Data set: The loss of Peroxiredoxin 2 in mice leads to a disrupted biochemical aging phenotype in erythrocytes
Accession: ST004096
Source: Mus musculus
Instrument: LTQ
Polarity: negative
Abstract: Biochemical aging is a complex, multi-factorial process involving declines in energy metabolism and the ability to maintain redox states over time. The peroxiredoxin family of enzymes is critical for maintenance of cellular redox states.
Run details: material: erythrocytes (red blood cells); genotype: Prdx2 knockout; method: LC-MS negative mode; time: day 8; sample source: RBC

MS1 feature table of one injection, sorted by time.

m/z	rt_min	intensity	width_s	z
449.3	6.14	3.5e3	3	-
363.3	6.14	3.5e3	3	-
564.7	6.14	2.7e3	3	-
304.4	6.14	2.6e3	4	-
826.4	6.14	1.6e3	4	-
399.1	6.15	9.1e3	8	-
887.1	6.15	8.8e3	3	-
178.5	6.15	8.3e3	7	-
882.3	6.15	5.4e3	3	-
902.7	6.15	4.8e3	14	-
273.2	6.15	3.8e3	6	-
307.2	6.15	3.2e3	3	-
377.2	6.15	3.1e3	5	-
274.7	6.15	3.1e3	4	-
779.5	6.15	2.9e3	6	-
909.1	6.15	2.8e3	3	-
335.4	6.15	2.4e3	8	-
787.5	6.15	2.3e3	3	-
298.4	6.15	8.6e3	3	-
354.9	6.15	7.2e3	12	-
665.9	6.15	6.9e3	6	-
232.1	6.15	6.2e3	20	-
480.6	6.15	6.1e3	3	-
693.7	6.15	5.6e3	8	-
638.6	6.15	4.7e3	8	-
258.3	6.15	3.3e3	4	-
391.1	6.15	2.9e3	8	-
224.2	6.15	2.8e3	10	-
668.0	6.15	2.8e3	5	-
657.5	6.15	2.0e3	5	-
102.2	6.16	1.1e4	49	-
680.4	6.16	9.8e3	6	-
808.0	6.16	8.0e3	10	-
505.3	6.16	5.8e3	3	-
355.4	6.16	5.3e3	9	-
695.1	6.16	5.2e3	3	-
694.2	6.16	5.1e3	3	-
709.5	6.16	4.7e3	6	1
889.2	6.16	4.2e3	6	-
868.6	6.16	3.2e3	5	-
